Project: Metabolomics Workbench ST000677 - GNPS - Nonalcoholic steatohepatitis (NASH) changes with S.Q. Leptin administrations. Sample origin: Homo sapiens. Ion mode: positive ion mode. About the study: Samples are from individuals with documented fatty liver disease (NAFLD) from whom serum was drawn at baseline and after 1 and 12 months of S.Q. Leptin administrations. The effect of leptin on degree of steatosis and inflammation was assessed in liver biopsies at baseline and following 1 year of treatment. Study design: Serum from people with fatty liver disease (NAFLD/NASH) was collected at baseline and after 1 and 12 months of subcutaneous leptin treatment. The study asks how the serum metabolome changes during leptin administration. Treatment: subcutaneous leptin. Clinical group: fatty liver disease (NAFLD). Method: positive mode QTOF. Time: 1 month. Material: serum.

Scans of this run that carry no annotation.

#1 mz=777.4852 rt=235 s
163.1090;3.4
179.1066;8.0
217.1599;4.8
219.1740;37.4
306.1095;3.1
346.1666;0.8
387.3152;1.6
468.2127;6.3
470.2455;1.3
480.1282;0.9
524.2452;0.9
524.2775;19.3
564.3467;1.9
592.2585;3.8
592.2884;3.2
630.3287;5.8
648.3281;36.3
686.3863;8.9
704.3625;2.0
704.4006;12.1
717.3422;1.0
717.3687;1.0
733.3766;0.8
742.4247;3.0
742.4547;3.4
760.4618;1.0
775.0051;0.8
777.4816;100.0

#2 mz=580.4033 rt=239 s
119.0845;25.0
133.0618;1.4
264.2392;1.0
265.2126;1.3
279.2393;2.2
293.2069;1.6
301.1405;65.3
302.1432;54.3
413.2596;1.3
413.2827;1.2
425.2614;1.3
429.2834;1.0
429.3111;3.7
443.2728;5.1
443.2999;1.2
500.3440;2.9
520.2331;0.9
520.2685;1.1
520.3264;0.9
526.4742;2.5
544.4844;8.3
545.4532;2.0
562.4935;21.7
563.3753;84.5
563.4953;3.3
563.5912;0.9
580.4066;100.0

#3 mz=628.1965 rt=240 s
73.0484;2.4
207.0331;4.7
223.0635;25.2
238.1338;1.4
241.0729;3.8
266.9990;17.1
268.9829;2.0
281.0502;19.0
297.0837;8.4
341.0202;16.1
355.0688;87.7
371.1012;99.3
389.1135;2.1
413.2621;1.3
415.0372;1.3
429.0912;17.1
445.1219;28.2
593.1373;2.9
593.1648;4.5
593.1998;1.7
611.1642;6.1
611.1869;2.0
611.2950;2.8
611.3184;2.0
611.4295;1.9
611.4682;1.2
628.1946;100.0

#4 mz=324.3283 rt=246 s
86.0979;1.2
88.1123;0.5
121.0297;0.8
149.0233;27.2
201.0459;0.7
205.0841;11.4
279.0949;2.1
279.1601;24.6
282.1844;0.6
289.1637;1.1
289.2541;1.0
307.1890;0.8
307.2221;0.7
324.3264;100.0

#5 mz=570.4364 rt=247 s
119.0857;1.0
121.0967;0.8
133.0671;3.5
177.0907;33.9
180.1509;1.2
245.2234;1.3
263.2312;2.3
281.2578;0.9
371.2045;7.2
377.3515;1.7
391.3584;0.9
413.2745;0.9
445.0120;1.6
459.0269;1.2
489.4682;13.2
492.4808;1.0
499.4397;2.9
499.4554;3.5
507.4673;3.4
507.5012;1.3
517.4127;0.9
517.4637;9.2
535.4050;1.3
535.4664;8.6
535.4921;3.9
553.3943;3.6
553.4865;19.6
570.4429;100.0

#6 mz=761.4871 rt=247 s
179.1060;3.8
203.1418;1.0
219.1741;71.3
632.3341;1.1
688.3957;3.4
744.4633;10.2
761.4879;100.0

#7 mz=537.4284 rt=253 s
59.0618;12.7
281.0469;1.0
282.0504;1.0
337.2018;1.1
416.0298;0.7
477.1826;0.9
477.3258;4.9
479.3655;0.6
504.1090;1.4
519.4688;1.2
520.4157;0.8
535.6786;0.6
537.4236;100.0

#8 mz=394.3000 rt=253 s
72.0882;0.6
113.1322;0.9
116.1449;0.5
149.0229;7.2
150.0249;10.6
151.0260;10.7
152.0300;3.8
168.0377;1.3
169.0379;2.3
227.2003;0.7
264.1495;0.8
281.1733;1.3
282.1725;2.3
333.9319;0.5
352.9767;2.2
359.3344;0.8
377.3564;0.6
394.3017;100.0

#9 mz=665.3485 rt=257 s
119.0862;11.0
131.0868;1.2
133.0638;9.5
195.1167;1.0
235.1465;2.9
237.1644;17.2
243.1018;1.1
251.1430;2.8
279.1191;4.3
279.1350;1.5
307.1068;1.0
307.1223;1.5
369.2240;1.5
411.1818;7.4
413.1990;2.8
413.2475;0.9
429.1921;6.3
441.1906;4.8
531.2787;4.1
545.2537;4.3
603.4184;0.9
603.4400;4.5
605.2290;1.7
605.2781;1.3
605.4195;1.9
605.4520;2.0
620.3127;1.1
665.3513;100.0

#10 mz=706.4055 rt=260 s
88.1124;11.7
184.0741;1.9
219.1710;0.6
301.1459;1.4
316.1851;1.3
340.2711;1.0
413.2671;2.2
414.2889;1.2
414.3123;1.3
415.3026;2.9
427.2523;0.6
427.2806;1.6
428.2837;2.6
621.4274;1.8
643.4102;0.9
643.4582;0.6
646.1561;1.0
646.2016;0.9
646.4324;0.6
671.5489;3.3
689.3368;0.7
689.4575;0.6
689.4924;0.8
689.5517;0.8
689.6036;0.7
706.4047;100.0

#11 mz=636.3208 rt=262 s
59.0628;5.4
117.0082;1.5
184.0624;1.5
220.0839;2.3
507.1910;1.7
533.2109;1.3
563.2077;1.1
563.2322;1.7
589.2912;7.3
619.2966;100.0
619.3898;1.6
636.3228;16.1

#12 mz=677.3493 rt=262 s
59.0627;5.6
101.1067;4.4
184.0650;3.4
285.1553;1.2
287.1334;1.6
319.1860;5.1
413.2695;3.3
557.1561;1.1
579.5375;8.2
599.4260;3.0
616.1674;3.6
616.1951;7.5
617.1824;100.0
617.2745;5.4
617.4120;2.6
617.4498;24.0
618.4383;2.4
618.4664;2.4
619.4004;1.2
641.3990;4.9
641.4725;3.1
659.0173;1.9
677.3565;64.3

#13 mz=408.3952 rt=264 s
57.0717;1.5
59.0625;1.0
71.0866;3.2
113.1318;3.6
121.0279;1.4
149.0230;100.0
167.0331;15.2
261.1488;4.2
279.1609;10.9
391.2860;63.9
408.3934;3.9

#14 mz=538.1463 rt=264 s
59.0595;1.0
148.0818;1.1
167.9885;1.8
190.9973;3.6
207.0307;31.6
211.1299;1.4
223.0640;100.0
223.1595;1.1
281.0507;68.9
297.0869;10.1
299.0633;19.1
397.3772;19.8
478.2019;1.5
480.2582;9.4
493.9437;1.6
503.1003;8.1
503.1179;5.1
503.4773;1.6
505.1216;1.1
520.3503;3.6
520.3661;3.7
521.1196;43.0
521.4080;1.6
521.4370;1.6
538.1484;53.2

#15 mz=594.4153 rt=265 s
67.0533;1.9
119.0849;29.2
133.0661;1.9
175.1501;2.8
245.2305;2.1
263.2380;5.9
263.2511;1.9
279.2304;17.0
281.2567;2.2
295.2227;2.4
307.2245;2.7
316.1833;2.1
405.3770;3.0
427.2762;5.1
443.3227;8.5
457.0204;2.1
457.2857;7.2
487.0465;2.2
505.4515;1.8
513.4667;1.9
523.4479;9.2
523.4761;1.8
541.4670;21.9
559.4711;42.1
576.4780;2.3
577.3901;100.0
577.4867;29.2
594.4147;99.5

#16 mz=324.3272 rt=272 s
86.0964;1.5
149.0221;20.8
205.0850;9.1
264.2712;0.5
279.0941;1.0
279.1588;18.8
282.2837;0.6
289.1673;0.7
307.1769;0.7
324.3259;100.0

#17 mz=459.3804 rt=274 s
59.0632;1.0
69.0473;1.1
88.1116;1.5
128.9573;0.6
207.1002;9.2
215.1427;0.6
280.1141;0.6
301.1409;14.1
305.2442;12.0
335.1789;0.8
350.3923;0.8
361.0835;0.9
377.3026;0.7
396.3740;1.0
396.3915;1.8
399.2970;1.7
399.3264;0.7
417.1763;0.9
418.1753;1.3
424.3206;1.2
424.3788;1.7
424.4376;0.7
440.8224;1.2
441.3960;0.6
442.3281;1.3
442.3416;1.5
442.3907;2.3
459.3813;100.0

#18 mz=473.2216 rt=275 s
117.0096;1.6
147.0201;11.0
147.1163;3.3
159.0188;1.5
165.0299;4.7
210.9911;3.2
215.0815;1.1
225.0670;1.0
229.0020;4.6
305.0333;5.4
361.0962;11.5
387.1492;1.2
413.2688;1.1
417.1595;100.0
473.2227;52.1

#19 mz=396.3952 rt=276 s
59.0619;89.8
59.0917;2.5
118.0830;5.2
118.1186;1.3
287.2764;2.7
301.2845;5.6
338.3515;1.5
351.3445;3.0
361.3386;4.6
379.3438;11.7
379.3600;10.7
379.3777;3.1
396.3961;100.0

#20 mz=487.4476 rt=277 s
59.0618;31.9
97.0735;6.0
121.1015;3.4
131.0824;2.9
133.0621;1.8
133.1035;7.9
143.0797;1.8
145.1067;5.0
159.0790;1.9
159.1137;3.3
161.1309;2.0
173.1307;1.4
175.1501;2.7
197.1326;1.4
199.1518;3.3
209.0827;4.5
209.1305;1.5
239.1814;3.2
265.1958;3.8
331.2393;2.8
339.0307;3.8
349.2494;9.1
427.2571;9.6
469.3491;28.5
469.3756;5.6
470.3848;2.8
485.7729;3.4
487.4460;100.0

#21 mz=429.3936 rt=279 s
57.0703;1.3
59.0641;1.7
67.0565;4.3
81.0711;2.7
85.1014;1.4
88.1154;2.5
107.0885;1.2
109.1000;44.2
127.1139;12.0
165.0854;1.1
166.9795;1.5
180.9946;2.6
181.0082;1.2
203.1388;1.7
249.0650;1.9
267.2608;4.4
267.2749;1.9
380.3381;1.2
383.3301;2.8
393.3675;48.6
411.3841;100.0
412.3779;2.7
412.3866;1.2

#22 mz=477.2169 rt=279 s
57.0712;1.5
59.0621;1.6
147.0193;1.4
147.1166;1.7
159.0798;2.6
193.0404;2.2
205.0406;1.3
213.1638;3.0
215.1419;8.6
223.0509;13.6
241.0606;1.5
243.1731;4.1
271.2066;15.7
279.1150;24.6
283.1490;1.2
287.0235;1.0
297.1245;1.4
305.0342;13.0
335.1779;50.6
343.0854;1.5
361.0966;35.9
417.1606;100.0
477.2175;6.9

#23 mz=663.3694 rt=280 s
59.0619;3.7
184.0749;3.7
302.1355;1.8
495.2659;2.3
551.3423;2.0
585.3745;1.5
601.0911;1.5
603.3650;2.1
605.2941;2.1
605.3289;2.1
605.3512;1.8
621.3219;6.8
621.3436;1.0
622.3348;2.3
645.1937;2.1
646.5443;1.6
663.3675;100.0

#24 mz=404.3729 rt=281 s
57.0719;3.5
81.0687;2.8
85.1095;1.1
95.0888;2.4
97.1012;3.7
165.1561;1.6
179.1817;1.7
277.2881;9.8
295.2903;5.3
295.3051;8.5
313.3054;1.1
355.3188;9.4
355.3447;3.5
363.0768;7.1
369.2805;8.4
369.3385;100.0
387.2372;4.9
387.3122;2.4
387.3481;55.7
404.3683;22.2

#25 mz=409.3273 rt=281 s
57.0715;1.3
71.0871;5.1
113.1318;4.0
114.1351;3.1
149.0221;77.3
150.0256;34.9
167.0324;12.5
168.0362;10.6
262.1452;5.0
279.1609;6.1
280.1634;12.4
356.3125;1.1
377.3456;1.6
391.0432;2.2
391.3601;1.7
392.2331;2.2
392.2907;91.2
392.3315;3.3
409.3303;100.0

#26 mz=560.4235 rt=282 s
88.1128;13.8
287.1743;1.6
369.3687;2.7
525.3646;2.1
525.3937;4.3
542.4679;6.0
543.3443;2.2
543.4266;4.4
560.4222;100.0

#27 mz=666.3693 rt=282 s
223.0503;1.4
271.2048;1.4
279.1141;1.5
335.1765;2.3
433.1555;2.3
453.1215;2.4
509.1853;12.3
565.2436;10.0
621.3115;99.4
666.3691;100.0

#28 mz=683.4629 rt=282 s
223.0511;1.3
271.2050;1.1
272.2082;1.4
279.1148;1.6
280.1170;1.7
281.1208;1.1
335.1749;1.9
336.1780;2.5
337.1813;1.7
454.1263;2.6
455.1309;2.8
509.1848;3.2
510.1871;12.4
511.1914;16.3
565.2489;1.4
566.2534;6.7
567.2540;16.9
621.3126;4.7
622.3142;19.7
623.3185;100.0

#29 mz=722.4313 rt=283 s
101.1072;1.1
102.1275;28.4
335.1794;1.5
433.1543;1.6
453.1208;1.4
509.1841;7.3
565.2448;6.5
621.3105;100.0
720.1182;1.1
722.4241;88.5

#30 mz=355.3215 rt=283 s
55.0593;1.5
57.0720;6.0
71.0887;3.1
81.0751;2.4
83.0851;3.0
91.0565;1.3
95.0839;6.4
97.0983;2.6
109.0637;2.1
121.0982;2.2
135.1169;5.0
149.1301;1.6
151.1569;3.2
181.1674;8.0
247.2526;3.1
265.2490;4.3
267.2681;10.2
295.1994;2.3
303.3040;2.3
321.3195;5.9
337.3126;100.0
337.3492;2.4
338.3430;74.1
338.3765;2.4
355.3248;35.2

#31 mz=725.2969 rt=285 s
102.1275;1.9
621.3058;1.1
622.3107;2.6
623.3185;5.3
624.3234;9.2
643.2932;100.0
684.2394;9.0
725.2928;56.2

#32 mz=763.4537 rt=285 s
142.1361;3.9
143.0818;1.1
143.1192;13.6
143.1539;100.0
184.0711;3.1
509.1767;1.5
621.3147;5.8
622.3098;2.5
643.2908;10.6
703.2909;15.5
703.3204;9.0
721.3189;3.9
722.2458;1.2
763.4438;55.0

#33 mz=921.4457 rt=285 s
301.1405;17.8
643.2947;100.0
921.4457;72.7

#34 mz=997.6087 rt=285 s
376.2569;1.2
376.3171;1.2
377.1581;1.2
377.3028;2.4
643.2968;100.0
645.2950;1.9
719.2788;8.2
877.2443;1.8
877.3217;2.7
997.6068;42.2

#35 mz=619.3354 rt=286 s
339.2596;98.0
456.3380;56.8
509.1781;100.0
509.2051;75.0
601.5287;32.6

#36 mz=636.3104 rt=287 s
88.1154;1.2
337.1530;9.0
341.0926;4.5
565.2461;18.5
589.2839;3.0
619.2921;100.0
619.3280;10.2
621.2761;3.1
621.2971;92.5
621.3192;16.4
621.3567;9.2
634.3463;9.3

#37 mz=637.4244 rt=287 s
215.1524;1.0
271.2034;1.9
279.1070;1.1
279.1215;1.3
335.1772;5.7
453.1306;4.3
509.1868;25.4
510.2104;1.9
525.1830;2.7
565.2462;26.4
581.2438;11.0
619.3116;1.1
619.3705;1.5
619.3925;1.3
620.2894;1.3
621.3112;100.0
622.3215;2.7
637.4163;2.0

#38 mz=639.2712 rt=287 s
215.1431;2.1
216.1466;1.6
223.0521;4.6
224.0551;2.6
271.2060;4.3
272.2095;5.0
279.1153;5.7
280.1183;4.7
335.1780;7.2
336.1815;8.4
397.0605;1.8
398.0642;1.6
433.1518;1.1
434.1583;1.3
453.1229;6.8
454.1270;8.4
509.1852;16.0
510.1885;21.5
565.2486;10.3
566.2511;29.8
620.3333;2.4
621.3112;11.6
622.3136;100.0
623.3554;1.1
623.7533;1.4
623.9504;3.6
624.3242;1.5

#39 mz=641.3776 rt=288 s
272.2092;1.0
280.1179;1.2
281.1208;1.1
336.1803;1.6
337.1828;1.5
455.1281;2.6
456.1346;2.2
510.1893;2.4
511.1917;9.6
512.1946;13.5
567.2512;6.0
568.2582;13.6
623.3174;7.3
624.3210;100.0

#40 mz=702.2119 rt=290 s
73.0471;0.7
147.0648;0.7
149.0445;0.6
184.0783;0.8
207.0300;2.1
221.0854;1.2
223.0632;7.8
267.0011;5.0
281.0491;9.9
297.0818;6.9
315.0921;1.9
341.0174;14.3
355.0714;35.8
371.1023;41.3
415.0401;1.0
429.0900;26.7
445.1219;31.0
463.1396;0.8
503.0998;1.2
503.1204;0.7
519.1229;0.9
519.1510;1.7
642.2813;0.6
643.2880;19.9
644.2995;39.8
667.1778;12.4
685.2095;1.6
702.2150;100.0

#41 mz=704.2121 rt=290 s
184.0748;2.0
223.0612;5.3
224.0654;2.8
267.0028;3.0
281.0497;4.3
283.0477;3.7
299.0798;2.3
341.0249;5.0
342.0177;3.8
343.0155;5.7
355.0704;10.8
356.0624;3.7
356.0795;3.2
357.0702;13.5
371.0996;12.7
372.1035;8.1
373.1001;15.5
429.0892;6.7
430.0804;3.1
431.0912;13.3
445.1220;9.3
446.1233;5.7
447.1214;15.5
643.2918;12.0
644.2960;100.0
646.2956;2.2
669.1772;9.2
704.2145;91.7

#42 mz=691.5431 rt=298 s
184.0722;12.7
301.1398;32.4
413.2663;100.0
691.5376;55.4

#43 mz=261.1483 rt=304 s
98.9778;100.0
99.9748;5.8
99.9814;19.0
139.9992;20.7
140.9636;10.4
141.0074;29.5
158.9993;29.5
159.0358;7.4
160.0037;14.8
160.0360;45.7
200.0559;4.1
201.0605;24.0
220.0656;17.3
244.1140;18.2
261.1444;30.0

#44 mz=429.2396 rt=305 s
59.0624;1.0
83.0818;0.6
88.1070;0.9
89.1157;0.7
102.1290;1.2
165.0888;13.5
205.1217;2.3
325.0056;0.8
327.0724;1.7
366.8838;0.9
392.9180;0.9
429.2417;100.0

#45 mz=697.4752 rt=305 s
59.0647;5.0
419.3530;3.1
514.4599;50.4
581.2312;11.5
582.5643;9.7
637.3112;9.7
638.4485;100.0

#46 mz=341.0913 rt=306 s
59.0622;2.4
62.9789;1.7
88.1107;2.0
91.0543;2.2
151.0547;0.6
152.0602;12.1
153.0701;0.6
167.0875;1.4
228.0987;5.5
229.0401;11.1
239.2399;6.5
240.1210;6.1
265.0638;3.0
278.9022;2.6
300.1954;1.8
324.1571;0.9
341.0914;100.0

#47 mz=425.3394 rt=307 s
74.0983;3.8
88.1121;1.2
155.0664;4.4
257.1516;1.4
259.0177;1.4
365.2766;8.4
407.3994;1.8
408.3358;7.1
425.3438;100.0

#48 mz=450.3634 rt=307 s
59.0620;100.0
60.0565;2.2
60.0651;13.0
60.0810;3.9
60.0901;1.8
71.0851;7.1
85.1011;3.3
127.1462;2.2
149.0217;8.9
151.0712;1.8
275.1682;2.4
289.1802;8.2
293.1710;4.9
297.2747;2.5
390.3701;1.4
391.2903;6.4
409.3774;2.9
433.1658;2.2
433.3247;25.4
433.3427;13.7

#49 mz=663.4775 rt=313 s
59.0635;3.8
184.0714;6.7
273.1068;1.2
279.1585;1.2
301.1467;0.9
369.3440;1.1
385.2246;1.0
413.2538;0.7
413.2796;0.7
495.2508;4.7
603.4398;1.3
605.4264;0.9
607.3856;2.6
663.4754;100.0

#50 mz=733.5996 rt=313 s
184.0726;21.5
657.5326;1.2
675.5452;100.0
733.5958;22.2

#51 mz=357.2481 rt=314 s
57.0755;1.4
59.0626;3.9
60.0799;2.0
81.0725;2.3
88.1173;2.4
104.1117;3.2
118.9255;4.2
136.9245;2.2
136.9314;0.7
162.9465;24.0
184.0759;3.4
222.0163;5.7
222.0289;2.8
236.2428;4.9
264.2658;8.2
340.3595;44.6
340.3909;3.5
348.2461;25.7
348.2715;3.5
357.2512;100.0
